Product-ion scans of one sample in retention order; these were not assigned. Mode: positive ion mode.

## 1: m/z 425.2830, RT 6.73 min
strong (>30%): 112.112 117.094 425.288
medium (5-30%): 59.050 99.085 113.118 121.099 123.084 181.083 195.104 197.083 223.095 227.183 245.215 252.137 289.163 298.199 343.198 344.210 365.197 365.224 408.260

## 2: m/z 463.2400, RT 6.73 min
strong (>30%): 100.113 112.113 123.080 275.215 289.152 361.236 375.237 403.209 403.225 405.189 405.226 445.218 445.256 446.291 446.317
medium (5-30%): 81.074 204.124 237.122 293.216 322.682 433.764 446.352

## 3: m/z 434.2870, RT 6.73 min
strong (>30%): 180.140 352.249
medium (5-30%): 112.109 152.144 206.154 224.167 234.151 252.162 322.237 334.246 347.221 347.236 353.250 373.237 417.225 417.240 417.320 434.288
weak (<5%): 67.060 346.215 375.222 416.257

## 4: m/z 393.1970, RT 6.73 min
strong (>30%): 335.184 393.196
medium (5-30%): 79.061 97.067 112.117 123.082 175.118 179.073 199.120 223.170 253.141 274.116 293.218 294.241 305.209 311.245 335.202 363.222 375.217 375.231 375.251 376.248

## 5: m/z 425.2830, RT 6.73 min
strong (>30%): 112.112 425.283
medium (5-30%): 59.050 81.073 83.096 97.067 113.061 117.093 121.063 121.097 123.080 133.108 135.120 195.104 207.139 209.122 233.166 239.126 311.216 366.236 407.281 408.267

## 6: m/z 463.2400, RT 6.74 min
strong (>30%): 100.115 112.111 123.079 178.131 181.124 251.167 277.158 334.239 352.246 375.252 401.281 403.208 405.232 407.240 427.260 427.306 445.223 445.247 445.285 445.348 446.199 446.346

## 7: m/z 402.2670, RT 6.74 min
strong (>30%): 302.211 320.222
medium (5-30%): 176.110 303.217 321.228

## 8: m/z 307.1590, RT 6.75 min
strong (>30%): 105.071 107.085 119.088 121.103 123.084 133.102 134.067 135.086 135.113 149.095 163.121 193.084 249.147
medium (5-30%): 81.056 109.068 122.094 137.101 156.103 159.080 163.112 192.106 249.161

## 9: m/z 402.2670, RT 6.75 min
strong (>30%): 302.212 320.222
medium (5-30%): 176.108 303.215 321.227
weak (<5%): 361.171 385.205

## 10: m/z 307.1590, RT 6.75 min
strong (>30%): 93.068 95.086 107.088 109.065 109.110 119.087 119.098 121.101 123.052 133.109 135.083 135.118 136.077 145.106 185.142 207.108 225.149 226.166 248.168 249.148 251.124 289.228

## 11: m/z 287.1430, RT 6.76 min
strong (>30%): 205.093 205.171 206.193
medium (5-30%): 107.084 119.083 122.066 123.117 128.067 133.108 143.089 146.064 146.099 157.107 165.067 173.119 205.106 205.163 228.240 231.209 242.190 244.119 269.196

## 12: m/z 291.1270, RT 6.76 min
strong (>30%): 79.063 93.073 96.095 107.090 110.062 119.086 121.067 121.099 124.080 133.098 147.080 157.097 164.151 172.114 173.096 175.110 181.062 191.148 191.159 199.114 273.195
medium (5-30%): 147.115

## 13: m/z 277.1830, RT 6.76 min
strong (>30%): 79.056 81.072 91.055 105.068 107.084 119.088 123.081 130.085 131.087 133.105 135.117 135.126 147.116 149.098 150.092 196.127 201.052 222.139 247.144 263.164 277.184
medium (5-30%): 175.110

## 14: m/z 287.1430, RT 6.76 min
strong (>30%): 105.073 123.092 205.096 205.109 206.190
medium (5-30%): 93.073 119.089 121.099 131.090 134.100 141.077 146.114 147.085 150.143 170.108 171.087 171.097 185.096 206.085 206.204 216.119 227.161

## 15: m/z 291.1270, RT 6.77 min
strong (>30%): 91.055 95.086 105.035 105.075 107.083 121.067 121.100 123.121 131.086 133.103 134.095 135.117 147.115 151.111 154.049 161.120 167.085 184.862 187.112 245.153 273.192 274.228

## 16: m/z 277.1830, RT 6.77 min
strong (>30%): 81.071 91.055 93.073 96.027 105.067 107.081 107.091 119.090 121.101 122.106 123.077 131.082 133.105 135.082 135.113 137.094 147.117 150.097 195.160 201.047 259.167 263.169

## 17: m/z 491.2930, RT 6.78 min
strong (>30%): 112.112 123.080 149.127 181.109 211.146 216.124 238.186 247.096 273.152 307.145 322.247 335.188 363.192 389.233 403.242 431.242 432.263 473.260 473.272 473.339 474.278 474.299

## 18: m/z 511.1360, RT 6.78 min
strong (>30%): 265.108
medium (5-30%): 149.021 149.030 207.067 266.112 287.092
weak (<5%): 247.062

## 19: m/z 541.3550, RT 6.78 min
strong (>30%): 212.131 229.155 541.354
medium (5-30%): 100.112 100.121 112.112 123.090 130.049 148.113 183.149 213.142 263.169 271.183 277.213 409.651 423.287 460.289 472.857 506.351 523.314 523.382 524.349

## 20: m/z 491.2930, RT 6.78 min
strong (>30%): 112.113 123.083 158.092 221.118 245.807 284.169 317.014 353.104 363.181 364.184 403.242 403.259 413.334 423.266 429.270 451.279 473.257 473.319 473.341 474.292 474.332 474.371

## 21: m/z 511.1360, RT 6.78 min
strong (>30%): 265.108
medium (5-30%): 149.024 207.066 266.112 287.089
weak (<5%): 189.055 247.061

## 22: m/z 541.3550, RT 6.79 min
strong (>30%): 212.129 229.157 541.354
medium (5-30%): 100.110 142.131 183.148 183.158 199.106 212.143 264.168 277.224 320.201 370.423 427.194 427.233 451.296 459.303 481.282 523.290 523.392 524.310 524.369

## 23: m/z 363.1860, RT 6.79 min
strong (>30%): 235.126 235.137 303.160 345.204
medium (5-30%): 109.062 121.104 123.081 138.100 179.107 191.108 196.151 220.142 223.089 237.125 249.128 261.189 281.174 281.223 305.137 345.176 346.206 346.222

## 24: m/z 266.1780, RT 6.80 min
strong (>30%): 93.071 121.104 138.128 138.133 208.113
medium (5-30%): 79.054 91.055 95.088 100.111 108.103 121.096 133.102 150.039 166.127 167.118 196.110 207.121 211.136 222.133 223.136 237.144 250.170

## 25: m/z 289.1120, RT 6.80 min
strong (>30%): 125.109 125.115 133.103 171.085 173.132 207.193
medium (5-30%): 93.071 107.085 119.084 121.105 125.099 131.088 145.102 148.077 149.100 159.117 162.127 163.108 175.103 187.117 191.090 207.180

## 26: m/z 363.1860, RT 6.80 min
strong (>30%): 235.131 345.205
medium (5-30%): 112.112 123.079 133.065 135.086 137.103 149.137 167.117 199.104 203.109 232.211 239.181 261.183 261.194 268.227 275.166 275.209 303.152 304.170 346.209 346.273

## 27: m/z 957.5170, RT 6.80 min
strong (>30%): 437.341 455.354
medium (5-30%): 109.103 205.164 221.154 231.174 249.182 259.166 419.336 420.335 438.342 439.345 439.363 456.357 473.356 473.379 474.366 595.355 613.370 811.442 811.472 957.507

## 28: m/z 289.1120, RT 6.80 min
strong (>30%): 117.076 119.092 125.106 133.109 145.102 147.093 159.119 161.096 161.108 169.101 171.080 207.176 207.189
medium (5-30%): 97.068 123.090 129.071 131.091 134.110 170.103 175.114 187.146 190.122

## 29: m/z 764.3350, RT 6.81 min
strong (>30%): 269.093 515.230
medium (5-30%): 251.082 270.095 398.150 416.162 417.162 516.225 560.251
weak (<5%): 516.244 561.253 647.270

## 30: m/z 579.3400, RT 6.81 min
strong (>30%): 83.090 107.084 112.117 123.080 137.088 159.110 208.134 310.167 314.204 363.218 408.236 471.253 477.290 477.812 500.399 519.391 561.325 561.412 561.834 562.276 562.317 562.362

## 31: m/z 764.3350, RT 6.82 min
strong (>30%): 269.093
medium (5-30%): 251.083 270.098 416.161 515.229 516.232 560.253
weak (<5%): 398.148 416.176 417.161

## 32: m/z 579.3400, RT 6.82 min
strong (>30%): 579.335
medium (5-30%): 112.115 121.100 147.120 296.163 336.190 367.230 409.239 463.241 468.770 521.259 561.330 561.351 561.376 562.398 563.329
weak (<5%): 137.100 207.065 359.200 395.138 544.465 562.324

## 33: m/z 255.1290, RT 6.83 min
strong (>30%): 107.086 109.101 111.083 121.104 135.080 139.075 149.132 151.149 167.144 212.144 213.156 226.159 227.168 240.174
medium (5-30%): 119.084 123.115 125.095 137.096 184.110 214.148 225.149 241.183

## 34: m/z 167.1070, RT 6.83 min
strong (>30%): 127.055
medium (5-30%): 67.056 67.934 77.036 79.056 81.073 92.059 93.070 101.044 126.050 128.070 139.053 140.064 141.064 152.063 153.064 165.062 165.079
weak (<5%): 105.068 109.106 115.051 153.056

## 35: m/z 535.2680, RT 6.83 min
strong (>30%): 112.115 123.080 152.063 155.112 235.175 238.113 255.132 274.176 282.094 297.126 365.167 383.210 394.182 422.269 475.273 477.222 477.310 491.774 517.273 517.361 518.292 518.378

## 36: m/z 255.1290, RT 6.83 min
strong (>30%): 107.085 109.102 125.098 149.134 151.149 167.144 195.141 212.146 213.151 227.168
medium (5-30%): 95.084 111.080 111.087 119.087 133.101 135.079 135.086 139.075 171.105 225.147 240.175 241.186

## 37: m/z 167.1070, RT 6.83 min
strong (>30%): 127.054
medium (5-30%): 107.084 115.051 126.044 139.057 140.065 141.079 152.054 152.061 152.071 153.061 153.072 165.070
weak (<5%): 84.963 91.055 93.072 111.074 125.101 126.037 126.052 140.053 158.093

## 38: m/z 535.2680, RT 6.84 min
strong (>30%): 112.115 113.063 123.078 123.084 264.212 314.168 369.159 391.269 447.284 447.312 464.292 473.292 475.265 476.246 517.217 517.248 517.279 517.303 517.351 518.317 518.337 518.389

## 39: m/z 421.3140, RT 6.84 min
strong (>30%): 321.254 403.333
medium (5-30%): 303.243 303.256 322.258 339.265 404.336
weak (<5%): 223.147 305.226

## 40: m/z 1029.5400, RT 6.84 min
strong (>30%): 423.362
medium (5-30%): 405.352 424.365 527.373 581.383 582.387 599.393 883.470
weak (<5%): 406.357 509.361 528.378 600.399 703.406 884.473

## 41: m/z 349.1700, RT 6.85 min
strong (>30%): 261.183 291.153 291.168
medium (5-30%): 107.082 107.090 109.067 123.080 133.106 137.099 149.094 166.132 175.115 182.064 195.102 278.178 289.139 292.164 303.200 303.210 331.184 331.199 332.231

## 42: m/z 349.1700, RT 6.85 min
strong (>30%): 291.155
medium (5-30%): 93.074 107.087 111.083 123.081 135.119 137.096 147.121 156.154 162.089 189.131 208.135 223.094 261.182 262.187 267.164 291.174 303.196 331.192 331.264 332.192 332.220

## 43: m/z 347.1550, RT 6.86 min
strong (>30%): 209.079 259.168 289.137 301.178 329.172
medium (5-30%): 106.074 119.086 123.079 135.084 201.126 231.117 244.170 260.178 261.145 265.192 271.129 289.147 302.182 306.169 329.187 330.250 344.915

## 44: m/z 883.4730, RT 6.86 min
strong (>30%): 423.362
medium (5-30%): 405.355 424.365 581.386 599.398 883.483
weak (<5%): 163.064 406.354 527.375 582.388

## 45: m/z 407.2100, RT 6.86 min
strong (>30%): 112.111 119.086 123.079 123.087 221.121 263.166 319.237 331.193 345.242 349.163 349.199 389.225 389.261 390.274
medium (5-30%): 195.100 251.123 263.155 269.170 305.210 307.240 319.221 325.211

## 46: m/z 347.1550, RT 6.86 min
strong (>30%): 259.169 289.136 301.179
medium (5-30%): 109.102 123.082 124.081 137.095 145.105 149.098 151.075 161.094 201.127 209.081 233.117 251.165 260.168 285.190 302.180 329.172 329.189 329.270 330.249

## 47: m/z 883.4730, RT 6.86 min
strong (>30%): 423.364
medium (5-30%): 163.061 405.353 424.359 424.375 581.386 883.480
weak (<5%): 527.373

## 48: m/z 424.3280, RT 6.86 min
strong (>30%): 93.071 95.090 107.089 109.101 110.112 112.112 112.119 120.095 121.099 123.086 123.123 134.102 147.113 161.132 165.100 187.149 229.200 242.202 256.212 326.282 406.331 407.246

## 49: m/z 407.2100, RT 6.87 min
strong (>30%): 263.161 319.224 345.239 349.195 389.240
medium (5-30%): 108.083 112.113 123.082 145.098 182.100 221.111 241.053 253.059 265.146 275.177 289.181 289.231 320.225 348.231 349.213 363.261 390.233

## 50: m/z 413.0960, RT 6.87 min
strong (>30%): 149.024 189.055 297.040
medium (5-30%): 207.066 298.044 355.081
weak (<5%): 150.028 190.059 356.085

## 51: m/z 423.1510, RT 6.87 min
strong (>30%): 95.087 107.090 109.104 112.114 123.117 135.122 161.135 163.150 175.151 189.163 201.161 203.179 251.125 335.219 365.191 365.205 377.233 405.223 405.278
medium (5-30%): 133.099 177.164 257.225

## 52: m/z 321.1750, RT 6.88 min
strong (>30%): 263.164
medium (5-30%): 107.090 109.066 121.101 123.079 137.095 137.104 147.113 147.121 149.094 149.102 149.136 151.125 159.106 225.137 228.154 264.166 277.181 281.084 303.251
weak (<5%): 189.130 240.122

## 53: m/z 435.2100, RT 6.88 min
strong (>30%): 112.114 119.091 123.050 193.087 223.105 291.155 333.213 347.210 347.224 373.232 375.224 377.205 389.242 391.243 395.203 399.249 417.222 417.260 417.306 418.225 418.255 418.316

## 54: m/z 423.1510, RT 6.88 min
strong (>30%): 112.109 112.117 119.089 121.100 123.079 123.118 133.103 159.124 177.169 189.162 203.180 227.183 267.123 350.221 361.232 363.214 365.192 365.213 405.188 405.219 405.251 405.268

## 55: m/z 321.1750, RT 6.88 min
strong (>30%): 179.067 263.163 321.176
medium (5-30%): 84.090 105.033 107.087 119.096 121.103 137.093 149.103 151.114 153.124 179.078 187.085 189.128 220.176 221.199 264.159 264.174 277.179 303.155 303.249

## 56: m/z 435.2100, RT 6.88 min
strong (>30%): 112.113 193.093 223.101 251.130 251.166 263.128 276.210 277.140 281.222 331.192 347.230 364.204 375.166 375.184 377.207 417.226 417.319 418.267
medium (5-30%): 123.077 237.111 338.669 389.242

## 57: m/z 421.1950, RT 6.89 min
strong (>30%): 112.110 137.100 235.133 251.129 263.169 277.143 333.248 339.267 343.195 359.263 361.198 363.180 363.214 403.219 403.250 403.335
medium (5-30%): 112.118 193.087 333.231 335.188 385.217 404.307

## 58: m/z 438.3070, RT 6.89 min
strong (>30%): 95.090 112.110 112.116 121.099 123.083 134.107 151.117 160.119 161.130 211.152 268.224 351.180 420.327 420.353 421.256 421.283 438.307
medium (5-30%): 175.154 201.134 231.175 405.322 421.351

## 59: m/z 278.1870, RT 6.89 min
strong (>30%): 201.048
medium (5-30%): 123.085 173.052
weak (<5%): 105.072 119.088 128.064 133.100 263.161 263.174

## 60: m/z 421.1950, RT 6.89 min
strong (>30%): 97.072 112.112 193.083 233.119 251.125 263.164 277.142 319.217 319.227 321.250 333.203 333.241 359.257 361.194 361.211 363.176 363.206 375.219 403.203 403.240 404.214 404.270

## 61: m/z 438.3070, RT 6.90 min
strong (>30%): 95.087 96.089 107.094 112.118 123.116 149.120 265.177 283.214 297.168 377.264 394.327 420.343 421.239 421.361 438.306
medium (5-30%): 137.101 145.106 149.132 187.154 219.180 420.243 421.256

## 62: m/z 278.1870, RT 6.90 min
strong (>30%): 201.048
medium (5-30%): 263.166
weak (<5%): 105.076 151.122 178.123

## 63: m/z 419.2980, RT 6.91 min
strong (>30%): 261.148 317.216 319.238 361.200
medium (5-30%): 107.084 111.086 112.113 123.082 177.142 233.118 291.162 317.199 319.252 320.246 331.230 337.252 357.209 357.242 374.204 375.218 401.317 402.313

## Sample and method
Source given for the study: cover crops
Preparation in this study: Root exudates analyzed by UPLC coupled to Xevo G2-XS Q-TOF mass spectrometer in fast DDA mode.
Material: root exudate
Data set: CoverCrop RootExudates LCMS/MS DDA
Tags: cover crops
Repository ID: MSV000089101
